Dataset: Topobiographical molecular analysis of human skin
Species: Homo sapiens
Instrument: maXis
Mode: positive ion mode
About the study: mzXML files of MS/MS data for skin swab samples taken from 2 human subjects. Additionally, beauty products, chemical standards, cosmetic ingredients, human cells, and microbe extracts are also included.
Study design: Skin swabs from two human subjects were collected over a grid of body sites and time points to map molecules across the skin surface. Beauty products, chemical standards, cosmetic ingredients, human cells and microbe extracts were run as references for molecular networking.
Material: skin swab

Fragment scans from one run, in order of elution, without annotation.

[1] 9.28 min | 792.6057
ProductMz Int.
173.153 100
231.195 61
233.174 39
117.090 36
115.112 34
347.279 27
289.237 25
291.218 25
175.133 23
232.197 22
349.262 16
465.340 14
669.464 14
407.301 13
669.966 11
115.076 11
203.162 9
523.390 9
261.207 8
290.244 8
648.471 7
159.136 7

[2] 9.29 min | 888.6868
ProductMz Int.
173.152 100
231.194 72
814.571 61
175.133 47
812.091 47
810.118 43
815.070 43
117.090 36
669.462 35
115.109 32
289.234 31
809.616 31
233.174 28
812.593 27
157.120 23
811.117 23
270.720 23
670.467 22
327.755 21
815.575 20
174.158 19
291.213 19

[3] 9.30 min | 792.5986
ProductMz Int.
173.154 100
231.195 76
291.215 31
115.111 31
289.236 30
117.092 28
175.132 26
669.970 25
669.466 24
232.197 22
233.174 21
792.591 20
349.257 20
174.156 17
347.280 16
581.427 15
670.473 15
407.303 12
712.453 11
348.275 10
405.319 10
176.135 10

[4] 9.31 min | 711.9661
ProductMz Int.
669.465 100
669.965 57
670.464 27
709.523 13
262.198 12
709.188 10
670.967 8
710.025 8
708.042 8
686.432 7
231.123 7
297.231 7
687.928 7
291.215 7
543.879 7
360.259 7
394.299 7
447.300 7
333.282 6
710.179 6
517.446 6
677.461 6

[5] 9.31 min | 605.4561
ProductMz Int.
599.771 100
598.457 94
600.109 67
598.795 66
603.795 55
173.155 53
600.442 50
175.132 49
598.116 41
600.773 36
269.716 35
327.757 33
115.112 31
231.194 30
233.175 28
301.216 27
272.196 26
117.091 26
347.273 23
360.276 21
601.419 21
601.764 20

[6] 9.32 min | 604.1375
ProductMz Int.
604.133 100
599.772 84
600.106 83
598.119 57
598.455 54
173.153 50
600.441 43
598.790 39
115.111 32
272.198 31
243.176 31
233.174 30
117.088 25
175.133 22
327.759 21
231.197 21
599.128 20
269.719 18
600.776 16
291.214 16
289.236 15
301.219 15

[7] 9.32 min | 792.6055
ProductMz Int.
173.153 100
231.196 77
289.237 33
117.091 32
175.132 27
669.465 27
233.175 26
115.113 26
347.280 19
349.256 18
669.966 18
291.215 17
174.157 15
232.197 13
159.138 13
465.343 13
408.306 10
249.205 10
697.506 10
234.176 9
191.165 9
405.318 8

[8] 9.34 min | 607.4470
ProductMz Int.
605.450 100
605.782 80
600.107 47
600.442 40
599.772 23
233.173 23
598.459 21
604.130 19
115.112 18
173.153 16
598.789 14
604.466 13
243.176 12
600.772 12
117.090 11
301.214 11
604.797 10
269.718 9
601.755 9
231.197 9
298.742 8
330.242 8

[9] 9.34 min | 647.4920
ProductMz Int.
173.153 100
117.090 52
231.195 50
233.174 39
115.110 29
289.236 28
175.131 27
291.216 26
349.257 22
407.298 22
465.338 16
174.157 14
234.179 13
532.895 10
176.137 10
232.201 9
523.385 9
466.342 8
157.120 8
203.160 8
351.264 8
581.433 7

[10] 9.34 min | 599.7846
ProductMz Int.
598.123 100
269.719 75
173.153 67
233.173 65
117.092 40
272.196 39
231.197 35
327.757 29
301.216 29
321.262 29
175.131 28
298.737 28
599.776 27
405.324 27
251.188 24
115.112 24
356.785 22
330.236 22
157.119 21
243.179 18
323.241 18
342.249 18

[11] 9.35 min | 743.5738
ProductMz Int.
669.963 100
669.468 90
741.024 59
741.536 57
666.992 51
157.124 49
251.187 37
233.175 35
215.163 31
115.112 28
389.251 25
698.448 25
121.877 24
184.987 22
291.205 22
740.202 22
467.332 21
665.027 21
670.318 21
686.448 21
700.000 21
371.248 21

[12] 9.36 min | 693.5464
ProductMz Int.
173.152 100
685.014 70
685.520 62
117.091 52
115.111 33
656.008 29
687.998 29
289.238 29
175.131 28
336.761 23
231.191 21
233.171 21
686.017 21
563.393 20
689.983 20
691.987 19
176.137 18
669.480 18
437.070 16
472.884 16
594.045 14
607.445 14

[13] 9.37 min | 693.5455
ProductMz Int.
173.153 100
117.091 99
115.111 82
685.018 80
685.520 71
686.021 46
175.131 46
687.501 43
231.194 36
233.174 36
269.719 30
429.283 28
174.156 24
232.198 23
485.347 22
327.761 22
299.238 21
289.235 20
328.259 19
438.338 18
687.990 18
272.198 17

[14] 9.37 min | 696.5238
ProductMz Int.
693.531 100
694.033 88
694.533 40
173.153 10
117.091 8
115.111 7
685.016 6
685.517 5
233.174 5
175.134 4
231.196 4
686.021 4
299.240 3
174.155 2
687.997 2
115.075 2
669.956 2
298.740 2

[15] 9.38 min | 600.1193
ProductMz Int.
598.455 100
233.173 75
598.119 65
173.152 50
269.718 47
117.091 38
327.761 36
301.217 26
115.112 24
243.176 24
298.742 22
175.133 22
272.196 21
463.365 18
231.192 18
356.783 17
328.263 17
214.155 16
443.843 15
241.201 15
321.253 14
359.950 13

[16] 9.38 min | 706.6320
ProductMz Int.
283.264 100
227.201 45
255.229 42
173.152 26
231.194 21
669.471 18
347.278 16
175.130 15
291.213 14
703.993 14
284.264 14
521.398 14
704.510 14
228.200 13
669.960 12
367.141 12
115.110 11
337.243 11
214.152 11
117.089 10
159.142 10
252.196 10

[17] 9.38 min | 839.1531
ProductMz Int.
173.153 100
117.091 41
175.133 39
837.631 35
115.109 27
231.196 27
233.175 25
482.376 25
670.450 23
669.975 21
589.473 19
836.552 19
347.278 18
380.246 17
117.121 17
289.236 17
445.285 17
487.325 17
731.572 17
837.039 17
226.941 16
321.287 16

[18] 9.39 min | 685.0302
ProductMz Int.
683.493 100
173.153 88
231.193 60
298.740 55
682.178 49
682.841 42
117.092 38
327.760 36
291.218 34
115.110 34
681.847 33
299.243 33
269.717 31
682.511 30
175.132 29
681.508 29
683.168 28
233.176 25
677.169 25
356.778 24
676.505 24
270.218 23

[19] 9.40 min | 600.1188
ProductMz Int.
598.119 100
598.456 74
173.153 55
233.175 42
327.760 33
117.092 29
298.740 27
269.720 27
115.110 25
231.194 24
214.154 22
243.175 20
385.801 18
356.781 16
330.239 15
328.263 15
321.253 14
301.217 14
272.197 13
379.296 13
175.131 12
291.214 10

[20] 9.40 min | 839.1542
ProductMz Int.
173.153 100
231.195 75
117.090 55
796.537 32
175.131 31
835.613 31
233.171 31
836.135 27
115.109 25
289.238 23
347.269 23
174.156 22
830.615 22
310.276 20
290.239 20
429.278 20
836.642 19
176.137 19
814.570 17
831.179 17
311.282 17
371.241 17

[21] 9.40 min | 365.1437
ProductMz Int.
249.250 100
129.985 86
243.098 81

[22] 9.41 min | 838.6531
ProductMz Int.
173.154 100
117.091 87
233.176 61
231.196 51
115.111 45
836.132 31
835.632 29
815.083 27
463.353 24
115.076 21
830.114 21
234.180 20
289.235 20
836.724 20
175.131 19
255.160 18
771.036 18
291.213 17
824.482 17
116.115 16
836.621 16
159.143 15

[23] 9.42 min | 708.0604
ProductMz Int.
706.474 100
704.494 69
705.000 60
283.262 53
705.499 53
703.998 34
115.111 28
227.202 28
284.266 25
173.152 25
699.522 23
231.196 19
705.995 19
255.234 18
706.558 17
365.135 15
705.818 12
117.092 12
699.039 12
669.971 11
116.115 11
291.222 10

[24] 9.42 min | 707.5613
ProductMz Int.
704.501 100
704.996 50
283.263 50
703.997 37
705.500 35
227.202 25
705.996 25
173.152 20
255.229 18
705.606 16
115.111 15
231.194 13
251.162 12
405.322 11
704.189 11
289.234 10
695.983 9
365.139 9
675.449 9
349.262 9
704.600 9
228.203 9

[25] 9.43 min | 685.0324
ProductMz Int.
173.153 100
231.195 57
298.740 44
269.719 42
233.174 37
115.112 33
117.091 28
175.133 26
289.236 25
327.761 20
356.778 19
272.195 18
385.804 17
299.243 17
357.281 15
683.500 15
682.515 14
301.215 14
174.156 13
241.199 13
676.498 12
115.075 12

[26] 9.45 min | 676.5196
ProductMz Int.
173.153 100
231.194 47
233.173 43
117.091 40
175.132 38
115.111 34
289.235 25
291.214 22
232.196 18
349.257 18
465.343 16
524.386 13
639.470 12
290.240 11
674.976 11
407.301 11
365.135 10
599.412 9
116.115 9
269.720 9
523.398 9
581.426 9

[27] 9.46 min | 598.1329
ProductMz Int.
173.153 100
233.173 64
117.091 49
598.124 48
269.718 47
115.111 42
231.194 37
243.174 33
298.738 32
272.194 26
327.761 26
175.133 24
270.220 23
214.151 21
234.178 20
291.217 20
301.214 18
289.236 17
322.900 16
299.244 15
347.279 15
356.784 15

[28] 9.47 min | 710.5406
ProductMz Int.
707.546 100
708.048 85
708.551 44
706.976 17
707.478 16
706.469 7
117.090 7
707.979 7
173.155 6
699.030 5
115.110 4
708.473 3
231.196 2
289.235 2

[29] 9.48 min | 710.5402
ProductMz Int.
707.547 100
708.048 87
708.549 42
706.975 22
707.476 15
173.153 11
706.470 9
707.978 8
708.477 6
115.111 6
117.091 5
231.196 3
699.032 3
699.536 3
685.019 2

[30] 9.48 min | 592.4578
ProductMz Int.
173.153 100
269.719 49
115.111 47
117.092 41
233.175 38
231.194 29
298.736 27
291.216 25
407.298 23
185.132 22
215.142 21
290.727 19
367.264 19
213.164 18
272.203 18
174.158 18
175.135 17
356.785 17
347.276 15
349.254 15
358.285 15
289.235 14

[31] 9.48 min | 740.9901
ProductMz Int.
698.486 100
698.984 97
740.980 69
699.487 49
699.985 22
715.957 19
738.032 18
117.091 17
738.536 16
715.481 13
716.948 12
700.486 11
707.481 11
714.475 10
270.210 9
364.775 9
115.078 9
190.125 9
150.054 8
219.029 8
231.051 8
385.803 8

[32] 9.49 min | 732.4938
ProductMz Int.
698.484 100
698.987 83
699.492 26
699.990 25
117.091 24
184.072 24
730.045 16
698.864 13
729.049 12
729.482 11
173.150 11
687.500 10
730.533 9
685.521 9
729.543 9
728.537 9
730.566 9
685.015 7
691.003 7
697.992 7
684.688 7
115.113 7

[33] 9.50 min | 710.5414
ProductMz Int.
708.048 100
707.546 93
708.549 49
706.976 19
707.477 15
707.975 11
173.152 7
706.475 7
115.112 5
685.013 5
708.478 5
117.092 4
231.192 4
685.523 4
233.176 3
699.536 3
707.815 2

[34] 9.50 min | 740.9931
ProductMz Int.
698.485 100
698.989 85
699.492 49
699.986 26
687.141 13
273.202 11
715.458 11
737.519 11
297.271 10
739.046 10
738.041 10
115.076 10
173.152 10
700.438 10
737.579 10
697.031 9
738.542 9
109.094 9
697.854 9
695.006 8
400.776 8
603.540 8

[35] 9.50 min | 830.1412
ProductMz Int.
698.485 100
699.493 79
173.152 78
231.194 61
117.090 51
698.988 48
327.754 47
741.978 46
827.610 35
233.177 33
328.261 30
349.250 30
741.479 30
289.238 29
368.273 28
826.666 27
648.624 26
666.652 26
826.106 26
828.078 26
159.134 23
740.968 23

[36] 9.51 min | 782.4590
ProductMz Int.
698.487 100
698.988 87
699.493 37
780.601 13
699.985 12
700.489 6
173.153 6
696.516 4
699.849 4
115.112 4
779.438 3
577.512 3
698.764 3
233.177 3
697.845 3
467.377 3
697.015 3
362.921 3
270.220 2
699.806 2
779.043 2
780.472 2

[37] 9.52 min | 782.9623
ProductMz Int.
698.486 100
698.987 80
699.488 39
781.093 15
699.993 13
780.594 9
703.981 5
700.478 4
115.110 4
467.363 4
704.502 4
698.646 4
740.976 4
697.990 3
669.460 3
741.474 3
780.429 3
701.453 3
297.282 3
668.646 3
288.062 2
435.343 2

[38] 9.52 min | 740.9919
ProductMz Int.
698.488 100
698.987 74
699.484 32
699.995 18
737.597 14
309.281 11
706.972 10
738.068 10
738.544 9
739.032 9
715.953 9
117.092 9
679.465 8
714.981 8
173.150 7
325.905 7
680.955 7
233.173 6
541.309 6
733.165 6
738.596 6
270.714 6

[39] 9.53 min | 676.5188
ProductMz Int.
173.153 100
233.174 32
231.195 32
115.111 31
117.091 28
175.133 27
291.216 21
349.260 13
523.386 11
289.239 10
407.300 8
174.157 7
465.342 6
232.192 6
234.176 6
203.162 5
466.343 5
116.115 5
292.223 5
619.447 4
639.476 4
115.075 4

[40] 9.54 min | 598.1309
ProductMz Int.
173.154 100
233.174 98
115.113 66
269.718 63
301.215 48
298.741 47
117.090 46
231.197 41
356.781 35
174.153 34
175.132 34
251.184 30
214.157 29
330.241 28
243.173 27
272.197 27
327.764 27
270.218 26
299.241 24
272.697 22
359.256 21
301.907 20

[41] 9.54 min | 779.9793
ProductMz Int.
698.486 100
698.984 70
699.489 33
696.000 26
777.659 15
776.659 13
696.510 13
697.011 12
115.112 10
173.154 10
699.993 9
777.539 9
776.555 7
697.530 6
687.488 6
688.009 6
253.209 5
778.059 5
309.274 5
741.966 5
270.216 4
289.237 4

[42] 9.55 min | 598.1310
ProductMz Int.
173.153 100
298.740 71
233.176 62
269.719 53
115.111 44
231.195 41
117.090 31
175.134 29
327.760 26
272.198 25
385.804 23
289.233 20
214.154 19
299.243 19
405.320 18
261.204 17
185.132 17
356.787 16
299.737 16
174.157 15
176.136 15
270.220 15

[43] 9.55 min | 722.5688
ProductMz Int.
117.091 100
720.636 100
173.151 88
283.261 87
686.025 84
720.574 78
720.874 72
714.856 59
719.516 50
233.173 49
272.197 47
367.838 43
714.040 43
720.016 41
715.183 40
175.131 38
371.255 38
429.281 38
663.453 38
698.489 38
719.036 38

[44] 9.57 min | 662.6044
ProductMz Int.
283.262 100
173.152 39
231.198 39
115.112 38
255.232 38
284.266 33
269.714 27
283.220 25
241.197 24
214.154 23
233.176 19
281.246 18
227.200 17
347.275 17
117.087 16
289.233 15
356.785 15
269.250 14
466.826 14
256.237 13
327.769 13
335.260 13

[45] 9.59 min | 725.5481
ProductMz Int.
723.054 100
722.553 87
723.554 44
173.154 12
115.111 8
714.541 5
714.033 5
117.090 4
231.194 4
233.170 4
175.132 3
115.075 3
388.285 2

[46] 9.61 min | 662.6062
ProductMz Int.
283.261 100
255.232 66
284.266 39
173.153 38
227.200 36
269.247 16
660.581 14
270.221 13
241.199 13
175.125 13
115.110 12
256.236 12
608.757 12
328.271 11
645.568 11
250.194 10
281.243 10
289.232 10
421.323 9
452.859 9
453.367 9
232.176 8

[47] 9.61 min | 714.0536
ProductMz Int.
173.153 100
710.513 67
231.194 58
298.741 40
175.130 40
233.175 39
463.369 35
115.112 31
385.795 24
232.194 23
711.022 23
299.239 23
327.758 23
289.233 20
577.477 19
389.274 18
290.245 18
291.212 18
452.842 18
185.138 17
328.267 17
356.786 17

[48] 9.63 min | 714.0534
ProductMz Int.
173.153 100
115.112 33
327.763 31
298.738 30
289.235 29
269.724 28
231.196 27
385.804 26
233.176 24
115.074 22
356.781 21
175.134 20
357.287 19
117.091 19
347.278 19
299.239 17
710.520 16
159.137 16
174.161 16
290.241 14
349.257 14
250.207 13

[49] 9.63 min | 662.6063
ProductMz Int.
283.261 100
227.199 58
255.230 42
284.265 32
173.153 23
115.111 21
117.088 15
366.300 11
299.238 11
269.250 10
228.203 10
256.230 9
289.233 9
214.157 9
229.207 9
241.209 9
298.737 9
310.224 9
243.173 8
281.252 8
321.274 8
328.257 8

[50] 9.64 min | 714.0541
ProductMz Int.
173.153 100
231.196 63
269.718 39
115.113 35
327.759 32
117.091 32
298.741 23
175.134 19
233.176 17
289.236 15
270.224 14
347.278 14
299.239 14
356.781 11
385.804 10
174.155 10
250.204 10
291.218 10
301.219 10
212.181 9
272.193 9
232.197 8

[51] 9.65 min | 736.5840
ProductMz Int.
733.517 100
734.018 51
733.012 41
117.092 40
173.154 29
309.273 18
735.026 18
734.213 15
734.869 13
233.178 12
231.196 12
728.554 12
733.636 12
309.224 11
728.040 11
115.109 10
734.529 10
342.286 9
174.157 9
291.215 9
286.064 8
440.306 8

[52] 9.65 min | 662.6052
ProductMz Int.
283.265 100
227.198 45
255.231 45
284.268 45
301.217 22
660.572 20
228.204 18
281.247 16
269.246 16
327.762 13
472.872 13
116.117 13
256.237 12
646.569 12
646.632 11
347.281 10
174.160 10
185.128 9
299.240 9
383.142 9
616.995 9
645.563 9

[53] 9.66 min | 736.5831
ProductMz Int.
733.515 100
734.019 72
733.015 60
734.516 40
115.109 20
173.154 18
233.173 15
734.891 14
273.205 13
291.218 13
231.195 11
117.089 11
735.022 11
115.077 9
728.645 8
733.633 8
309.280 7
714.532 7
728.565 7
714.040 7
728.051 7
679.472 7

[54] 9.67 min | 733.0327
ProductMz Int.
729.009 100
173.154 56
729.512 53
730.566 39
730.020 35
117.092 29
309.277 26
175.134 25
728.506 22
281.246 21
724.505 18
731.063 18
115.114 17
728.052 16
271.128 15
400.940 14
721.055 11
457.870 11
676.649 11
730.520 11

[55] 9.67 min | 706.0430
ProductMz Int.
173.154 100
231.194 88
115.112 49
291.216 35
289.241 25
117.091 24
309.279 22
523.383 22
704.167 21
174.154 20
703.512 20
310.279 20
233.173 19
347.276 17
232.198 16
702.858 16
349.254 15
703.178 15
495.262 14
702.503 14
175.130 14
365.134 13

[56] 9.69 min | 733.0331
ProductMz Int.
729.015 100
729.515 79
115.113 43
730.016 40
173.153 31
309.280 30
728.513 18
117.092 18
233.173 15
730.521 15
175.132 14
231.193 13
269.243 12
725.013 11
174.162 11
724.495 10
728.065 10
281.243 10
728.445 10

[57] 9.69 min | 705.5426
ProductMz Int.
173.153 100
231.195 59
115.110 52
117.090 36
175.133 27
233.175 25
289.237 20
291.215 19
703.831 17
347.275 17
702.514 17
174.156 16
703.183 15
349.260 15
702.854 14
551.334 13
261.204 12
309.277 11
582.429 11
232.185 11
290.227 11
702.172 11

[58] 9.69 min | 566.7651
ProductMz Int.
561.415 100
561.079 94
562.727 60
560.091 53
115.113 51
559.763 51
561.743 51
117.091 46
301.218 43
563.387 38
173.154 37
231.197 37
185.135 37
559.428 37
214.155 36
562.074 36
563.065 36
272.695 36
243.174 35
269.719 35
565.104 34
174.158 31

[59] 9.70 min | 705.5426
ProductMz Int.
173.153 100
231.195 48
117.091 35
115.111 24
291.217 22
232.196 21
233.178 21
289.235 21
407.297 20
175.135 19
702.185 17
551.331 16
174.156 16
115.074 15
702.847 13
702.523 13
703.985 12
552.331 12
347.282 11
581.418 11
159.137 9
261.204 9

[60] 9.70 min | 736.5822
ProductMz Int.
733.519 100
734.019 66
733.015 48
734.518 25
173.151 18
735.018 16
117.089 11
115.110 9
174.154 9
734.208 6
733.603 5
157.120 5
175.132 5
728.555 5
733.643 4
726.010 4
233.171 4
347.278 4
291.211 4
